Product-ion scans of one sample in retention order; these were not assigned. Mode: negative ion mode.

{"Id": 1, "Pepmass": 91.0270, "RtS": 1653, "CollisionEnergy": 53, "mz": [53.6365, 53.8988, 57.1932, 68.9590, 71.8413, 72.8309, 73.1888, 74.0747, 74.2363], "intensity": [803, 822, 863, 877, 1000, 767, 900, 819, 884]}

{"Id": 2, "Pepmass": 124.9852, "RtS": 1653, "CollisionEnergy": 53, "mz": [61.9883, 70.8895, 83.9473, 96.9611, 101.0446, 103.8700, 118.8672], "intensity": [1000, 73, 74, 83, 85, 98, 79]}

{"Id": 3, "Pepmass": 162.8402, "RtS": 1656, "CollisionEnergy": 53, "mz": [61.9883, 74.0040, 115.9045, 162.8404], "intensity": [486, 23, 24, 1000]}

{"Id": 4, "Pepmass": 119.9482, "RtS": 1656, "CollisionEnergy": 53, "mz": [61.9884, 71.9170, 91.9886, 91.9935], "intensity": [1000, 10, 12, 15]}

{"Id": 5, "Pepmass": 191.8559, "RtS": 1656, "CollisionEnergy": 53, "mz": [61.9883, 66.0100, 69.9878, 71.0068, 91.9929, 132.0062, 145.8636, 163.8741, 168.0170, 168.8608], "intensity": [1000, 34, 39, 37, 76, 37, 536, 344, 38, 36]}

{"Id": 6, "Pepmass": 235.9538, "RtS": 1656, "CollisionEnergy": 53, "mz": [61.9883, 64.0036, 76.0719, 149.3055, 171.3779], "intensity": [1000, 42, 48, 45, 46]}

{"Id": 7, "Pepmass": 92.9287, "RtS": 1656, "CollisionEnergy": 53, "mz": [65.0146, 66.0018, 74.0954, 79.9362, 92.9290], "intensity": [1000, 340, 326, 370, 791]}

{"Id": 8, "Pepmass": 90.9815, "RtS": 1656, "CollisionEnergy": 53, "mz": [56.3559, 61.7165, 80.0908], "intensity": [595, 667, 1000]}

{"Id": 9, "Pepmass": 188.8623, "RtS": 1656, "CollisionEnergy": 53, "mz": [56.9158, 61.9883, 102.8748, 124.8926, 142.8699, 160.8808], "intensity": [74, 1000, 86, 125, 288, 151]}

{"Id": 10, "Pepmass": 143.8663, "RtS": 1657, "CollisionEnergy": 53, "mz": [50.7797, 54.4575, 62.4904, 70.4466, 73.8468, 103.8594, 123.0963, 137.0236, 141.6812], "intensity": [648, 738, 770, 961, 793, 845, 1000, 894, 847]}

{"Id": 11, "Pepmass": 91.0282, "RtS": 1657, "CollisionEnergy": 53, "mz": [65.1191, 68.3353, 74.5793], "intensity": [1000, 987, 959]}

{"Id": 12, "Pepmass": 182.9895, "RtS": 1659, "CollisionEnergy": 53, "mz": [68.9959, 112.9871], "intensity": [1000, 264]}

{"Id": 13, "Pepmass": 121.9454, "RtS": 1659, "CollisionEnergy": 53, "mz": [50.9176, 61.9883, 91.9898, 98.9159], "intensity": [24, 1000, 43, 30]}

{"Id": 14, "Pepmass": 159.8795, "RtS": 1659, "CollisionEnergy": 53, "mz": [61.9883, 84.9804, 91.9923, 104.0728, 116.8838, 141.8692, 159.8800], "intensity": [916, 129, 308, 129, 125, 1000, 773]}

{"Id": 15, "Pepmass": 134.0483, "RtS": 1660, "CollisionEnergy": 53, "mz": [64.7224, 66.4923, 71.5239, 83.7512, 88.8591, 92.0267, 107.0376, 114.6131, 134.0486], "intensity": [197, 183, 177, 177, 209, 198, 474, 206, 1000]}

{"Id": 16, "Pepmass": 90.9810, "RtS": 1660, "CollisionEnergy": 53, "mz": [51.4754, 77.2702, 85.0919, 86.3013], "intensity": [816, 1000, 942, 939]}

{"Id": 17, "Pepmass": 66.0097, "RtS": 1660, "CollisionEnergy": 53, "mz": [53.4270, 63.2296, 63.3728, 66.0099], "intensity": [19, 21, 21, 1000]}

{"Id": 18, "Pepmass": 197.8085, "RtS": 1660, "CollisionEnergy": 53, "mz": [61.9884, 70.9833, 91.9919, 123.9327, 162.8402], "intensity": [1000, 95, 154, 94, 227]}

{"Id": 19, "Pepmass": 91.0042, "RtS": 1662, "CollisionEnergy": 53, "mz": [55.8896, 59.8402, 61.4855, 86.7221], "intensity": [759, 991, 921, 1000]}

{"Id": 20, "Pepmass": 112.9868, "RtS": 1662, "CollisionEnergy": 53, "mz": [68.9959, 91.9906, 112.9869], "intensity": [1000, 12, 42]}

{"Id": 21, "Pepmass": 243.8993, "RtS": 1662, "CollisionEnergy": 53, "mz": [61.9883, 67.9518, 92.0217, 192.7959, 208.0276, 243.9001], "intensity": [1000, 24, 25, 38, 36, 39]}

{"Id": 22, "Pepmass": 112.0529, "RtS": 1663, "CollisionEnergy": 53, "mz": [60.0017, 61.1561, 65.8475, 67.3067, 70.3076, 84.6508, 87.3355, 103.6663, 112.0531], "intensity": [108, 104, 141, 110, 108, 132, 124, 122, 1000]}

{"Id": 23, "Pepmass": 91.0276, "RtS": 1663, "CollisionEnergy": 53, "mz": [50.4270, 57.8735, 61.5742, 64.0541, 68.0633, 87.7833], "intensity": [708, 708, 766, 805, 1000, 800]}

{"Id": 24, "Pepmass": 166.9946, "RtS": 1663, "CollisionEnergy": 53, "mz": [67.0377, 68.9958, 91.9913], "intensity": [240, 1000, 820]}

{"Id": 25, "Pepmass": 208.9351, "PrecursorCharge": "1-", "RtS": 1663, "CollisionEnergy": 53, "mz": [91.9913, 100.7205, 113.8215, 176.5887, 184.2632], "intensity": [1000, 622, 515, 522, 504]}

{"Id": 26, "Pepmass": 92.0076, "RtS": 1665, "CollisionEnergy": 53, "mz": [50.7600, 61.4419, 73.0373, 80.1086], "intensity": [931, 729, 936, 1000]}

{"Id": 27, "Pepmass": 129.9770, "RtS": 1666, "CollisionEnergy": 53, "mz": [56.6347, 57.1650, 61.9884, 91.0352, 91.9902], "intensity": [25, 26, 1000, 38, 51]}

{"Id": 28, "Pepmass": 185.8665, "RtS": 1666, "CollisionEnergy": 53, "mz": [61.9883, 68.9946, 91.9900, 113.0823, 117.8560, 139.8741, 157.8844, 163.9379, 170.8318, 178.8479], "intensity": [1000, 67, 120, 75, 83, 572, 356, 73, 80, 78]}

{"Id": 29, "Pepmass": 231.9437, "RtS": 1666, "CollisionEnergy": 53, "mz": [61.9883, 91.9918, 99.9269, 177.0193, 227.1285], "intensity": [1000, 30, 140, 23, 25]}

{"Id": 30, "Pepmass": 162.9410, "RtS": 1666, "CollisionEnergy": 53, "mz": [61.9883, 73.0793, 91.8744, 91.9890], "intensity": [1000, 39, 42, 43]}

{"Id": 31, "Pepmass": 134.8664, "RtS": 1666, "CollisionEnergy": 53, "mz": [58.9895, 65.0145, 66.0096, 89.0254, 92.0261, 95.1024, 134.8669], "intensity": [90, 341, 215, 125, 828, 100, 1000]}

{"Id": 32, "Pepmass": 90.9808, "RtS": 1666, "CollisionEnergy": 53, "mz": [53.4077, 53.9050, 76.2094, 84.5998], "intensity": [799, 784, 934, 1000]}

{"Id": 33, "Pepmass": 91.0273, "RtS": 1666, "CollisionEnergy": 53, "mz": [58.8990, 59.4523, 59.8838], "intensity": [942, 1000, 893]}

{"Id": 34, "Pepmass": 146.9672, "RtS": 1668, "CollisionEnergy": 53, "mz": [61.9883], "intensity": [1000]}

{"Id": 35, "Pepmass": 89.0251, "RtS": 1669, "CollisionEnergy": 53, "mz": [50.0825, 51.2443, 54.5502, 58.1637, 66.4768, 69.4539, 75.2988, 80.5569, 89.0251], "intensity": [25, 24, 23, 23, 26, 33, 27, 25, 1000]}

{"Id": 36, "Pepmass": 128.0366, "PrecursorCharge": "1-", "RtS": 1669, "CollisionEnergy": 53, "mz": [71.4337, 91.9919, 128.0367], "intensity": [80, 122, 1000]}

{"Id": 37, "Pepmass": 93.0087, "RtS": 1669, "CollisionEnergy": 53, "mz": [62.9951, 65.0143, 93.0103], "intensity": [418, 765, 1000]}

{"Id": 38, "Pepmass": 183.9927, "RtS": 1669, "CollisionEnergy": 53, "mz": [57.9756, 68.9958, 69.9992, 112.9874, 113.9905, 147.9689, 171.8273], "intensity": [85, 1000, 401, 127, 176, 38, 40]}

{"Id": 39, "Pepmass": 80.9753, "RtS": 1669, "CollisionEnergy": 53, "mz": [50.5038, 53.1150, 58.3591, 59.5493, 70.1446, 71.1761, 72.2389, 76.2213, 79.3666], "intensity": [859, 768, 889, 962, 839, 883, 1000, 923, 796]}

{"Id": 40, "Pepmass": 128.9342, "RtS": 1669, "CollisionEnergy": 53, "mz": [53.7755, 70.1521, 78.2193, 84.9436, 104.7104], "intensity": [159, 183, 165, 1000, 193]}

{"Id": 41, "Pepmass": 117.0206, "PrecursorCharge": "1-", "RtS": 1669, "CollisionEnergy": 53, "mz": [73.0298, 91.9917, 99.9269, 117.0209], "intensity": [1000, 282, 674, 285]}

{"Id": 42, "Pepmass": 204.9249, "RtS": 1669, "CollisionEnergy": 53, "mz": [55.0155, 61.9883, 72.0842, 91.9882, 91.9933, 136.9873, 182.7784], "intensity": [44, 1000, 43, 78, 85, 48, 56]}

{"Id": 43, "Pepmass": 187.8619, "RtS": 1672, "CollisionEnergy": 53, "mz": [61.9884, 141.8695, 159.8800, 187.8617], "intensity": [1000, 649, 404, 62]}

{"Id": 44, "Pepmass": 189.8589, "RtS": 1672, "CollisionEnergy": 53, "mz": [61.9883, 63.9927, 91.9889, 91.9937, 143.8665, 161.8771, 189.8594], "intensity": [1000, 12, 14, 13, 626, 458, 65]}

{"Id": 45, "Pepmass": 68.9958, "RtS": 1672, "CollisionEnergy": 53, "mz": [69.0098], "intensity": [1000]}

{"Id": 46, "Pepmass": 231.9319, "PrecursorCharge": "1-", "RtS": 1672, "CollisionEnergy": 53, "mz": [59.9250, 60.0770, 61.9883, 66.0445, 99.9265, 115.9220, 128.9841], "intensity": [26, 28, 1000, 25, 146, 33, 33]}

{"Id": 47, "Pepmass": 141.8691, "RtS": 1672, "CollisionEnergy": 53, "mz": [91.9897, 99.9268, 103.1303, 132.0725, 141.8697], "intensity": [1000, 622, 443, 424, 664]}

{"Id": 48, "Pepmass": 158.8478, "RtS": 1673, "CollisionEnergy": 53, "mz": [52.9022, 54.8932, 87.0501, 91.9907, 158.8488], "intensity": [187, 191, 271, 320, 1000]}

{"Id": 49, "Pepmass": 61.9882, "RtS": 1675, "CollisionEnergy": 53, "mz": [61.9883], "intensity": [1000]}

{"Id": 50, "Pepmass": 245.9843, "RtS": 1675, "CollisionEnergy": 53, "mz": [61.9883, 68.9960, 91.9897], "intensity": [1000, 12, 11]}

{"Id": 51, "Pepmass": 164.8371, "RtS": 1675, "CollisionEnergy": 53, "mz": [54.9877, 61.9882, 65.0231, 78.9594, 97.9450, 163.1327, 164.8372], "intensity": [56, 95, 57, 76, 64, 64, 1000]}

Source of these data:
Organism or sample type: Mus musculus
Mass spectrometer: Thermo Q Exactive Orbitrap
Preparation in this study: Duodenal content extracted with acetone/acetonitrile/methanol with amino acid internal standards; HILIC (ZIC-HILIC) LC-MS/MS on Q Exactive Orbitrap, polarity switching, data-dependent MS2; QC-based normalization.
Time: 4 h after injection
Material: duodenum intestinal content
Treatment: vehicle (saline)
Run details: chromatography: HILIC; Merck SeQuant ZIC-HILIC (150 x 2.1 mm, 5 µm); treatment group: Vehicle
Dataset: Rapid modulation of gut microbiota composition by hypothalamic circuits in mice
